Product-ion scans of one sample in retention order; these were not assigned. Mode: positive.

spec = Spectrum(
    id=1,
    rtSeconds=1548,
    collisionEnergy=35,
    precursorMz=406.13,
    mz=np.array([176.919, 179.211, 259.073, 260.102, 277.039, 313.204, 331.289, 343.179, 388.341, 397.423]),
    intensity=np.array([80, 30, 43, 61, 999, 37, 196, 111, 85, 25])
)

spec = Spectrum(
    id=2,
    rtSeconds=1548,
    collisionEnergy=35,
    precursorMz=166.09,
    mz=np.array([119.965, 148.908]),
    intensity=np.array([999, 129])
)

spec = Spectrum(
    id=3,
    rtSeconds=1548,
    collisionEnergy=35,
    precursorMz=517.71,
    mz=np.array([402.327, 403.422, 406.830, 410.994, 430.730, 479.554, 499.292, 500.264, 505.339, 508.881]),
    intensity=np.array([171, 130, 209, 111, 119, 256, 248, 424, 193, 999])
)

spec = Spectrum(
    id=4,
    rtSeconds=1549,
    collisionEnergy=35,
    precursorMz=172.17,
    mz=np.array([83.994, 111.981, 112.940, 113.893, 125.956, 129.994, 130.830, 153.976, 154.965]),
    intensity=np.array([100, 285, 143, 35, 91, 360, 999, 709, 148])
)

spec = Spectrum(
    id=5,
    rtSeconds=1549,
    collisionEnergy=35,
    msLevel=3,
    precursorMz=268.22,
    mz=np.array([184.130, 212.005, 252.024]),
    intensity=np.array([20, 999, 70])
)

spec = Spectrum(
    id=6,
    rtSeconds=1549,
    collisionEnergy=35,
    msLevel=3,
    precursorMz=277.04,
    mz=np.array([157.106, 162.006, 174.059, 176.985, 178.981, 213.109, 241.148, 241.961, 259.063, 260.007]),
    intensity=np.array([81, 74, 999, 629, 561, 73, 224, 470, 766, 348])
)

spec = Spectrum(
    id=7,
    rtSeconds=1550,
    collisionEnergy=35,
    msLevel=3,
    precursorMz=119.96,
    mz=np.array([93.010, 102.891, 104.859]),
    intensity=np.array([791, 999, 188])
)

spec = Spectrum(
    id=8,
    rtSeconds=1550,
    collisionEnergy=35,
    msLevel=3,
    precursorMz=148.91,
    mz=np.array([131.060]),
    intensity=np.array([999])
)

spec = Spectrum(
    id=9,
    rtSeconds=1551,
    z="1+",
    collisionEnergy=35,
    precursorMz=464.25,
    mz=np.array([195.015, 213.163, 252.131, 310.176, 349.240]),
    intensity=np.array([25, 46, 31, 999, 71])
)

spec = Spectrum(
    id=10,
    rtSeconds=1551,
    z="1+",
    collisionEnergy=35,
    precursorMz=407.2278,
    mz=np.array([196.091, 213.153, 214.093, 261.328, 279.152, 310.129, 311.271, 333.193, 372.376, 390.165]),
    intensity=np.array([98, 648, 999, 27, 81, 423, 915, 70, 29, 45])
)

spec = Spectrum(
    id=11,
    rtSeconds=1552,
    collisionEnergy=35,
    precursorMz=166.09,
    mz=np.array([119.979, 148.942]),
    intensity=np.array([999, 116])
)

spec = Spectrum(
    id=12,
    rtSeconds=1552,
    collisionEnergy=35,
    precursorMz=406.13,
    mz=np.array([130.056, 177.094, 178.984, 250.908, 259.874, 277.124, 288.333, 331.169, 343.008]),
    intensity=np.array([22, 59, 58, 26, 29, 999, 26, 207, 46])
)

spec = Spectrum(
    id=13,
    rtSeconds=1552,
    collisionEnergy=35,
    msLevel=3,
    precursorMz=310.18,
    mz=np.array([116.026, 125.878, 195.005, 213.101]),
    intensity=np.array([45, 134, 544, 999])
)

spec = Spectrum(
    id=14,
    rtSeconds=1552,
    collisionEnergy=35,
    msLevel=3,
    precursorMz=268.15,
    mz=np.array([184.143, 212.144, 252.157]),
    intensity=np.array([23, 999, 67])
)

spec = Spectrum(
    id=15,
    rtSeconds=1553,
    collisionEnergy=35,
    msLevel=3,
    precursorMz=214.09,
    mz=np.array([69.990, 115.976, 116.915]),
    intensity=np.array([355, 999, 868])
)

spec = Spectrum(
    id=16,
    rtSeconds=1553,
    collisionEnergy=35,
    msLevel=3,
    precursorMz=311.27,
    mz=np.array([116.963, 127.058, 196.059, 213.932]),
    intensity=np.array([387, 393, 604, 999])
)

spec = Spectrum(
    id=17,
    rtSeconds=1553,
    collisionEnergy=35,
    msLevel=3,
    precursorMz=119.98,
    mz=np.array([92.872, 102.896]),
    intensity=np.array([999, 587])
)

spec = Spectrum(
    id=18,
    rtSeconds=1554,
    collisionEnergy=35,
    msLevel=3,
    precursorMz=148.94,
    mz=np.array([130.868]),
    intensity=np.array([999])
)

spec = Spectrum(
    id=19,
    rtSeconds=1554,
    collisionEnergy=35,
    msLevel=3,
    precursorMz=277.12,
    mz=np.array([162.025, 174.086, 176.885, 179.092, 213.119, 217.144, 241.169, 242.052, 259.042, 260.012]),
    intensity=np.array([118, 923, 760, 409, 149, 54, 272, 341, 999, 467])
)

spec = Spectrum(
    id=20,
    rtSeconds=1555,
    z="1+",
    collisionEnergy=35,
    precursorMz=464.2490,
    mz=np.array([194.927, 213.066, 252.178, 310.278, 349.306]),
    intensity=np.array([20, 41, 46, 999, 88])
)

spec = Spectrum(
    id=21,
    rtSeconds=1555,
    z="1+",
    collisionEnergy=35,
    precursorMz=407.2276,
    mz=np.array([194.998, 213.106, 214.117, 260.983, 279.131, 293.082, 310.269, 311.282, 330.182, 341.336]),
    intensity=np.array([49, 999, 887, 82, 116, 66, 417, 990, 47, 45])
)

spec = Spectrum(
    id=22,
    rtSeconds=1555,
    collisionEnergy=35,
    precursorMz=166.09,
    mz=np.array([119.933, 148.959]),
    intensity=np.array([999, 79])
)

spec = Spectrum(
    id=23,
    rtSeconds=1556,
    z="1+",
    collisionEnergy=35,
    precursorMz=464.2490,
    mz=np.array([196.020, 214.107, 253.110, 310.283, 311.284, 349.158, 350.258, 447.369, 453.753, 456.185]),
    intensity=np.array([37, 33, 34, 544, 999, 31, 109, 39, 29, 32])
)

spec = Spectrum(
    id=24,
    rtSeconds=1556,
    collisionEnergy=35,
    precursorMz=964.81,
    mz=np.array([363.396, 697.092, 836.602, 885.405, 915.122, 918.434, 928.358, 946.308, 947.286]),
    intensity=np.array([432, 591, 512, 163, 216, 188, 300, 999, 558])
)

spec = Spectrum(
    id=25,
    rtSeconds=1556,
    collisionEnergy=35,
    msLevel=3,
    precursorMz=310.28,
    mz=np.array([115.922, 125.970, 167.112, 194.936, 213.128]),
    intensity=np.array([75, 168, 37, 516, 999])
)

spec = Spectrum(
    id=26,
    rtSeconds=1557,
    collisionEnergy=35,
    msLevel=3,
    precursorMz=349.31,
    mz=np.array([224.057, 251.883, 260.424, 280.037, 321.065]),
    intensity=np.array([847, 999, 886, 152, 853])
)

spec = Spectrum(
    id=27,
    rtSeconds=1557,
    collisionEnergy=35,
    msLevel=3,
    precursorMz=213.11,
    mz=np.array([69.965, 116.016]),
    intensity=np.array([268, 999])
)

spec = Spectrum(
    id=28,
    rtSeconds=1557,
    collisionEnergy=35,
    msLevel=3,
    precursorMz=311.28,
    mz=np.array([116.030, 116.998, 126.158, 127.123, 134.327, 140.100, 194.903, 195.984, 213.044, 214.213]),
    intensity=np.array([83, 73, 189, 54, 79, 60, 189, 556, 479, 999])
)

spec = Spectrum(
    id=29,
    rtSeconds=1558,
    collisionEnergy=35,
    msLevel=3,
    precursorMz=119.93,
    mz=np.array([91.018, 93.025, 102.949]),
    intensity=np.array([58, 999, 229])
)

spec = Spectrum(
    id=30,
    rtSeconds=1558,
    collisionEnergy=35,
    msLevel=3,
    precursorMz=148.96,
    mz=np.array([131.027]),
    intensity=np.array([999])
)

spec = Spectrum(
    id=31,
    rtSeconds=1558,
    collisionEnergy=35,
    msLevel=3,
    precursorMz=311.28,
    mz=np.array([97.859, 115.979, 124.830, 125.833, 127.121, 168.091, 194.954, 195.981, 213.134, 214.068]),
    intensity=np.array([24, 31, 75, 174, 152, 25, 399, 535, 573, 999])
)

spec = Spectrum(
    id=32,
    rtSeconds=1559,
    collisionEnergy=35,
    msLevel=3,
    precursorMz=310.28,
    mz=np.array([97.907, 116.039, 125.874, 167.032, 195.030, 213.091, 214.008]),
    intensity=np.array([31, 152, 243, 36, 631, 999, 36])
)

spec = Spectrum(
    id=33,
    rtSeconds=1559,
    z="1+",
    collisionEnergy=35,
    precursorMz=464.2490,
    mz=np.array([213.191, 252.026, 310.165, 349.214]),
    intensity=np.array([34, 28, 999, 91])
)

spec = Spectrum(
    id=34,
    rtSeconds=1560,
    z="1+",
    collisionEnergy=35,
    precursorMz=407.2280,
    mz=np.array([194.866, 213.180, 214.162, 261.148, 295.090, 310.384, 311.199, 316.275, 333.332, 390.072]),
    intensity=np.array([39, 999, 867, 66, 37, 253, 893, 41, 59, 76])
)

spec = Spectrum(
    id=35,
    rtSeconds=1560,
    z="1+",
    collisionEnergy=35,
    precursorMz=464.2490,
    mz=np.array([195.097, 214.026, 253.234, 310.192, 311.168, 350.201]),
    intensity=np.array([25, 45, 22, 604, 999, 62])
)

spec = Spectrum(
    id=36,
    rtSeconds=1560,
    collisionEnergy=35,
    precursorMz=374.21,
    mz=np.array([156.934, 184.869, 309.700, 310.313, 316.853, 330.795, 356.139, 357.150, 365.248, 365.867]),
    intensity=np.array([667, 999, 112, 355, 111, 507, 220, 126, 748, 324])
)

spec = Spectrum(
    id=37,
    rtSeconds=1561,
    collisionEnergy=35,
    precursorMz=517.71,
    mz=np.array([385.202, 400.357, 404.452, 410.943, 447.148, 474.279, 498.404, 499.341, 500.254, 508.760]),
    intensity=np.array([341, 274, 358, 369, 340, 803, 312, 279, 630, 999])
)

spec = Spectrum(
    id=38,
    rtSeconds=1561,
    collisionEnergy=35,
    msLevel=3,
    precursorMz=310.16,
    mz=np.array([115.876, 125.927, 195.044, 213.141]),
    intensity=np.array([62, 162, 505, 999])
)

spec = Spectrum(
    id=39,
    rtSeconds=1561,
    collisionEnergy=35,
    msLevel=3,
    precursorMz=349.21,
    mz=np.array([127.147, 155.004, 177.157, 192.204, 194.977, 223.858, 252.035, 303.143, 321.295, 331.259]),
    intensity=np.array([52, 136, 570, 24, 147, 118, 999, 37, 483, 116])
)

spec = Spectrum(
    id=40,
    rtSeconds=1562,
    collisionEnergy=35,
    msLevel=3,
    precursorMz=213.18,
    mz=np.array([94.677, 115.983]),
    intensity=np.array([503, 999])
)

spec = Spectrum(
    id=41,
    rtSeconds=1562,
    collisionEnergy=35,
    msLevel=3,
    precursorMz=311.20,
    mz=np.array([116.092, 116.793, 125.920, 126.844, 194.992, 196.116, 213.219, 214.176, 219.282, 294.232]),
    intensity=np.array([33, 25, 183, 24, 400, 363, 463, 999, 44, 23])
)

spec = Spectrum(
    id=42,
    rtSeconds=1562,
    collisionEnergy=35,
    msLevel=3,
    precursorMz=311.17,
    mz=np.array([116.210, 125.862, 126.774, 151.874, 168.061, 195.041, 196.029, 213.167, 214.245]),
    intensity=np.array([28, 96, 156, 24, 23, 327, 541, 569, 999])
)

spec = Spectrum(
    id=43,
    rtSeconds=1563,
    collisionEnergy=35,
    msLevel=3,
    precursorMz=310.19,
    mz=np.array([97.514, 115.968, 126.018, 195.014, 213.178]),
    intensity=np.array([33, 46, 135, 438, 999])
)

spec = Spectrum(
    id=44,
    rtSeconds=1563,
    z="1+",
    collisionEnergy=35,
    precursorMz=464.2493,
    mz=np.array([196.024, 252.019, 253.185, 310.184, 311.175, 349.236, 350.289, 447.266, 455.707]),
    intensity=np.array([26, 28, 24, 692, 999, 21, 128, 26, 30])
)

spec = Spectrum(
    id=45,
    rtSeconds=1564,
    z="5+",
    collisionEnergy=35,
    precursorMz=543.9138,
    mz=np.array([505.553, 506.171, 572.391, 590.160, 593.966, 615.335, 617.661, 673.773, 1889.184, 1980.402]),
    intensity=np.array([839, 156, 999, 141, 372, 219, 166, 195, 167, 739])
)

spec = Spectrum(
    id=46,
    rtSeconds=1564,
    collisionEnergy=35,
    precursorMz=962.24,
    mz=np.array([523.340, 668.534, 863.933, 890.107, 944.802]),
    intensity=np.array([368, 999, 494, 487, 502])
)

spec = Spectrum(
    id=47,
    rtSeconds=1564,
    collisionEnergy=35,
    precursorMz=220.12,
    mz=np.array([89.952, 115.900, 173.972, 184.035, 202.094]),
    intensity=np.array([138, 50, 51, 251, 999])
)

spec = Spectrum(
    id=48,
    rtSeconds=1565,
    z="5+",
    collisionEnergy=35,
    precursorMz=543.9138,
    mz=np.array([505.626, 572.371, 590.194, 594.071, 615.277, 673.606, 680.271, 1832.000, 1884.304, 1947.077]),
    intensity=np.array([528, 999, 118, 256, 182, 351, 134, 211, 332, 163])
)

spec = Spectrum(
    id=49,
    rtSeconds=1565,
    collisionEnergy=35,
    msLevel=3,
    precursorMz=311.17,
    mz=np.array([115.964, 117.028, 125.915, 126.932, 167.930, 194.927, 196.031, 213.119, 214.030]),
    intensity=np.array([81, 46, 214, 125, 78, 332, 668, 495, 999])
)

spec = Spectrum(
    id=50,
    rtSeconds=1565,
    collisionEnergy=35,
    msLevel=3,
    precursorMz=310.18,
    mz=np.array([115.991, 125.688, 194.996, 213.158]),
    intensity=np.array([150, 83, 599, 999])
)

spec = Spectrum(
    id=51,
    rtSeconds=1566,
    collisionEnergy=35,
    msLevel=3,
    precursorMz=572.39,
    mz=np.array([268.211, 269.175, 311.250, 314.640, 505.457, 506.737, 507.349, 538.131, 550.444, 563.402]),
    intensity=np.array([615, 903, 628, 466, 539, 453, 999, 798, 623, 439])
)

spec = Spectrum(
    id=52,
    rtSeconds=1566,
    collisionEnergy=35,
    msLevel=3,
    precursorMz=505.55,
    mz=np.array([168.844, 201.176, 240.133, 328.004, 408.268, 459.142, 462.015, 463.136, 477.787, 497.317]),
    intensity=np.array([511, 320, 580, 271, 423, 595, 902, 329, 999, 504])
)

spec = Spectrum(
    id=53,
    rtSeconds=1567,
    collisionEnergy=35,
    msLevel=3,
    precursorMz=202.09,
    mz=np.array([115.853, 123.954, 142.012, 166.056, 174.159, 183.977]),
    intensity=np.array([146, 37, 107, 76, 143, 999])
)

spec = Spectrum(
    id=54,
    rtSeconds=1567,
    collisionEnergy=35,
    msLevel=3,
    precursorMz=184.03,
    mz=np.array([84.107, 85.989, 99.867, 111.658, 112.688, 113.770, 124.019, 141.948, 155.837, 166.076]),
    intensity=np.array([24, 39, 23, 25, 22, 41, 230, 999, 65, 366])
)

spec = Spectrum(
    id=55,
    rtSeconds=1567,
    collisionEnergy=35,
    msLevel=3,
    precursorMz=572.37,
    mz=np.array([169.118, 268.213, 303.149, 311.271, 445.038, 507.477, 528.321, 532.977, 538.273, 552.480]),
    intensity=np.array([183, 505, 197, 136, 281, 143, 629, 79, 999, 65])
)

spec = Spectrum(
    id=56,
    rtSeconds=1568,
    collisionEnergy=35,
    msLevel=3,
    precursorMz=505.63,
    mz=np.array([157.255, 239.929, 314.271, 362.418, 381.001, 433.418, 456.344, 461.627, 477.725]),
    intensity=np.array([80, 24, 75, 109, 181, 81, 155, 999, 213])
)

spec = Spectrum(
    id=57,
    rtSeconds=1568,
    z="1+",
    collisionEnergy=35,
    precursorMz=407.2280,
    mz=np.array([115.998, 195.074, 213.081, 278.064, 310.187, 399.014]),
    intensity=np.array([23, 50, 999, 38, 731, 22])
)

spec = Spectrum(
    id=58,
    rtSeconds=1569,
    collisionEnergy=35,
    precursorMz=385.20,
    mz=np.array([220.134, 227.224, 249.976, 252.982, 278.736, 308.144, 339.273, 362.743, 367.276, 378.701]),
    intensity=np.array([999, 150, 146, 149, 104, 257, 141, 178, 215, 258])
)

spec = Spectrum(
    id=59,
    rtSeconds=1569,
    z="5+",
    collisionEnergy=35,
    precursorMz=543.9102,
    mz=np.array([505.603, 518.379, 572.399, 594.004, 615.195, 673.776, 680.353, 1922.805, 1960.702, 1989.514]),
    intensity=np.array([848, 148, 999, 333, 149, 317, 150, 127, 352, 243])
)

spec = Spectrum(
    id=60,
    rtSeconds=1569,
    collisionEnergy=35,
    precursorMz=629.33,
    mz=np.array([333.331, 383.257, 462.799, 514.340, 545.972, 547.077, 579.903, 610.785, 611.742, 619.799]),
    intensity=np.array([197, 253, 179, 999, 125, 527, 503, 414, 523, 270])
)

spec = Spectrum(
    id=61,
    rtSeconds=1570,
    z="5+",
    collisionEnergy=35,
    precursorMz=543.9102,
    mz=np.array([505.614, 572.444, 594.134, 615.269, 673.637, 1820.264, 1908.472, 1940.961, 1941.692, 1986.286]),
    intensity=np.array([316, 523, 406, 109, 111, 120, 504, 999, 116, 275])
)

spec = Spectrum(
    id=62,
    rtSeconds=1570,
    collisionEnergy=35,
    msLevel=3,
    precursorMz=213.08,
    mz=np.array([69.920, 116.004]),
    intensity=np.array([321, 999])
)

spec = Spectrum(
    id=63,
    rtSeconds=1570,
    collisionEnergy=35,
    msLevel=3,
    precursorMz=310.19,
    mz=np.array([97.879, 116.084, 125.895, 195.055, 213.047]),
    intensity=np.array([33, 48, 135, 529, 999])
)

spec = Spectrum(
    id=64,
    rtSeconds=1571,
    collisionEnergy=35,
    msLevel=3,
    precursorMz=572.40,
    mz=np.array([169.376, 220.933, 268.110, 313.306, 356.300, 505.795, 507.372, 523.181, 523.929, 537.682]),
    intensity=np.array([139, 537, 449, 521, 159, 999, 578, 684, 692, 796])
)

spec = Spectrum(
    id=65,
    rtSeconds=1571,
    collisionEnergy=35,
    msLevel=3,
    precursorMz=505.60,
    mz=np.array([239.906, 241.261, 288.473, 308.023, 328.118, 408.141, 426.450, 462.955, 477.986, 486.893]),
    intensity=np.array([91, 34, 30, 503, 383, 45, 90, 454, 46, 999])
)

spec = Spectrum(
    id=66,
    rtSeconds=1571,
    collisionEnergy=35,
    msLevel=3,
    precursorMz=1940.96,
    mz=np.array([1744.549, 1833.755, 1841.352, 1875.824, 1883.198, 1886.885, 1895.352, 1908.447, 1916.436, 1937.450]),
    intensity=np.array([300, 251, 111, 150, 697, 999, 107, 169, 760, 257])
)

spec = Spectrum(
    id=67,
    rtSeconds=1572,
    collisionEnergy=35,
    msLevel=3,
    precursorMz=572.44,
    mz=np.array([197.191, 267.988, 328.430, 501.365, 507.223, 518.788, 523.389, 537.923, 550.530, 553.001]),
    intensity=np.array([140, 163, 60, 169, 82, 999, 101, 826, 542, 289])
)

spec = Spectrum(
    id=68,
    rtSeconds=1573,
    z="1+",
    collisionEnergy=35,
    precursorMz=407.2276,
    mz=np.array([115.996, 195.051, 213.128, 260.047, 278.126, 310.167]),
    intensity=np.array([20, 41, 999, 29, 45, 689])
)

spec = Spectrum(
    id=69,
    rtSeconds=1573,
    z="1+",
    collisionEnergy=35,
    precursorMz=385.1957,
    mz=np.array([220.101, 253.174, 318.825, 343.984, 345.033, 349.734, 359.345, 367.236, 375.979, 379.066]),
    intensity=np.array([999, 58, 70, 84, 70, 53, 105, 471, 64, 153])
)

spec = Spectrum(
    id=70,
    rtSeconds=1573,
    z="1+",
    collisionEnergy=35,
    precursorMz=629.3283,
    mz=np.array([442.855, 464.051, 467.110, 554.117, 575.458, 593.326, 594.573, 597.401, 611.602, 612.271]),
    intensity=np.array([713, 305, 332, 232, 230, 362, 215, 999, 474, 440])
)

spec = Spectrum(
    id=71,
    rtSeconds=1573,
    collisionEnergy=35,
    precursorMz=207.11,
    mz=np.array([88.992, 133.083, 145.029, 151.010, 165.119, 171.159, 175.991, 177.210, 188.996, 191.196]),
    intensity=np.array([108, 342, 366, 999, 74, 50, 36, 63, 194, 51])
)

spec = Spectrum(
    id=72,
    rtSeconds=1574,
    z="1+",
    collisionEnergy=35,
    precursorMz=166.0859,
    mz=np.array([120.090, 120.955, 148.929, 149.977]),
    intensity=np.array([165, 999, 27, 114])
)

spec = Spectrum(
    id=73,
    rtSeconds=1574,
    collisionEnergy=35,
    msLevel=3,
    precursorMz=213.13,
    mz=np.array([69.925, 116.016]),
    intensity=np.array([169, 999])
)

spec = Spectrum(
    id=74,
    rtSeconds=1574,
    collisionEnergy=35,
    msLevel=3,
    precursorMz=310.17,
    mz=np.array([97.948, 116.003, 125.907, 194.995, 213.052]),
    intensity=np.array([32, 71, 218, 498, 999])
)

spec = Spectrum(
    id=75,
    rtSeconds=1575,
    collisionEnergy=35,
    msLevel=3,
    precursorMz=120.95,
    mz=np.array([92.035, 92.994, 93.902, 104.037, 120.952]),
    intensity=np.array([111, 144, 707, 999, 53])
)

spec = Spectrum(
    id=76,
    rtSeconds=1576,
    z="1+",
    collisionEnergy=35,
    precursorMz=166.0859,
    mz=np.array([119.935, 148.979]),
    intensity=np.array([999, 109])
)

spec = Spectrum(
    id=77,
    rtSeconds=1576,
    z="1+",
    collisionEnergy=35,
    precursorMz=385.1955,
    mz=np.array([134.011, 166.072, 220.088, 221.981, 288.124, 305.926, 353.315, 367.396, 376.849, 378.888]),
    intensity=np.array([38, 128, 999, 27, 50, 69, 52, 136, 68, 140])
)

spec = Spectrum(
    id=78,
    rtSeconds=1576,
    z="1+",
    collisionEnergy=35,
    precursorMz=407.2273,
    mz=np.array([195.073, 213.073, 278.060, 310.238]),
    intensity=np.array([44, 999, 44, 741])
)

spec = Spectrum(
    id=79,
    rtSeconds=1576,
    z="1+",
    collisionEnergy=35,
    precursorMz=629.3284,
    mz=np.array([384.269, 407.308, 429.198, 464.108, 467.398, 476.979, 546.889, 548.096, 596.722, 611.451]),
    intensity=np.array([553, 671, 512, 999, 821, 674, 951, 568, 629, 711])
)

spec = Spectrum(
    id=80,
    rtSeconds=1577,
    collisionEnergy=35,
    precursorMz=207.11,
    mz=np.array([88.952, 118.893, 132.878, 145.047, 147.076, 151.044, 161.136, 170.928, 178.793, 189.130]),
    intensity=np.array([99, 34, 302, 467, 39, 999, 150, 56, 438, 206])
)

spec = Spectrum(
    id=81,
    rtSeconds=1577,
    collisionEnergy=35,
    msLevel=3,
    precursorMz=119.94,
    mz=np.array([93.081, 94.055, 102.891]),
    intensity=np.array([999, 65, 231])
)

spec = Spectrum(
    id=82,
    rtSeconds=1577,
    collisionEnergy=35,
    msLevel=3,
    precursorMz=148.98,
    mz=np.array([130.958]),
    intensity=np.array([999])
)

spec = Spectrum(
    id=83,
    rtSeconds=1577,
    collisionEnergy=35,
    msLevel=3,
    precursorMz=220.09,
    mz=np.array([89.988, 102.043, 173.969, 176.094, 184.122, 202.115, 217.576]),
    intensity=np.array([170, 25, 25, 68, 126, 999, 62])
)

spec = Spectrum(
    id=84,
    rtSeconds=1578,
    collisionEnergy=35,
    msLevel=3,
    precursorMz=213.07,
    mz=np.array([69.991, 115.971]),
    intensity=np.array([300, 999])
)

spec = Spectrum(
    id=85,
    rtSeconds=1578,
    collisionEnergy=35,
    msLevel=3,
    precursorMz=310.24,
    mz=np.array([115.922, 125.955, 151.308, 195.123, 213.058]),
    intensity=np.array([142, 182, 21, 332, 999])
)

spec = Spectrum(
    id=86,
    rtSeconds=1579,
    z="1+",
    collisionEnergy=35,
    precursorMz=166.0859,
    mz=np.array([119.933, 147.816, 148.936]),
    intensity=np.array([999, 21, 102])
)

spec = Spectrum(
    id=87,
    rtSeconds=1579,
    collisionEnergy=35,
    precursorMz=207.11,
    mz=np.array([88.874, 111.026, 132.966, 145.102, 151.048, 160.969, 163.027, 178.812, 188.966, 197.901]),
    intensity=np.array([135, 43, 498, 382, 999, 158, 34, 363, 282, 112])
)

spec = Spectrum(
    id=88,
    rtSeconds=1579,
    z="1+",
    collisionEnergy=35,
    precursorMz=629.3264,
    mz=np.array([430.130, 464.271, 464.985, 509.654, 521.663, 585.081, 587.980, 594.171, 612.271, 618.301]),
    intensity=np.array([241, 463, 682, 266, 999, 238, 221, 342, 689, 647])
)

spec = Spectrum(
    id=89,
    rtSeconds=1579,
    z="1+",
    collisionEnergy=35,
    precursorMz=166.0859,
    mz=np.array([119.938, 121.038, 149.995]),
    intensity=np.array([125, 999, 100])
)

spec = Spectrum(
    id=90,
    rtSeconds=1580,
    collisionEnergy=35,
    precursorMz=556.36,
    mz=np.array([391.032, 454.746, 461.032, 512.253, 518.749, 520.152, 527.448, 538.082, 545.303, 547.030]),
    intensity=np.array([999, 216, 99, 132, 199, 105, 131, 301, 315, 140])
)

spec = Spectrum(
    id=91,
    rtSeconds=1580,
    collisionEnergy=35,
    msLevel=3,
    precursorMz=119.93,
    mz=np.array([93.103]),
    intensity=np.array([999])
)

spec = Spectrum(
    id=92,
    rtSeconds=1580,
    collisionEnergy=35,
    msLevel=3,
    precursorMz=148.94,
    mz=np.array([120.768, 131.050]),
    intensity=np.array([30, 999])
)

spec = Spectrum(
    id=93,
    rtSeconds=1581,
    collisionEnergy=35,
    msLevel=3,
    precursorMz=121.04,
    mz=np.array([93.872, 104.007]),
    intensity=np.array([999, 406])
)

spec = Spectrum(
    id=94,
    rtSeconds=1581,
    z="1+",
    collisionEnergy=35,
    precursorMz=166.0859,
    mz=np.array([119.964, 148.912]),
    intensity=np.array([999, 95])
)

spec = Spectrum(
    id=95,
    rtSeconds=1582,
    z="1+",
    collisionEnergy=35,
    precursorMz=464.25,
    mz=np.array([194.992, 213.149, 252.073, 310.208, 349.262]),
    intensity=np.array([24, 41, 28, 999, 79])
)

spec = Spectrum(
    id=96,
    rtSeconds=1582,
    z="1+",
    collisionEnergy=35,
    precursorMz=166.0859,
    mz=np.array([119.959, 120.959, 149.957]),
    intensity=np.array([133, 999, 103])
)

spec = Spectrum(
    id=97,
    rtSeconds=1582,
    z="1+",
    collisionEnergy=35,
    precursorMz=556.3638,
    mz=np.array([166.107, 226.099, 391.107, 484.316, 493.287, 494.403, 508.024, 520.472, 534.535, 538.262]),
    intensity=np.array([106, 86, 999, 129, 243, 124, 139, 163, 110, 91])
)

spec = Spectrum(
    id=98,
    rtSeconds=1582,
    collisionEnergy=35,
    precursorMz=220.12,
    mz=np.array([89.970, 115.891, 174.028, 184.072, 202.135]),
    intensity=np.array([176, 30, 35, 241, 999])
)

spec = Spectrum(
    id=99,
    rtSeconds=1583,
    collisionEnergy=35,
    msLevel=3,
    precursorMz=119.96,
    mz=np.array([92.906, 102.929]),
    intensity=np.array([999, 519])
)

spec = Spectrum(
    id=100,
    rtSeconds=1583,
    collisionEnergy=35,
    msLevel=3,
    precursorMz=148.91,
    mz=np.array([131.014]),
    intensity=np.array([999])
)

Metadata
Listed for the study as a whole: food metagenome, blank sample
Acquired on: LTQ-FT (Thermo Fisher Scientific)
Sample: food: Pork sausage Vienna; organism: food metagenome
Project: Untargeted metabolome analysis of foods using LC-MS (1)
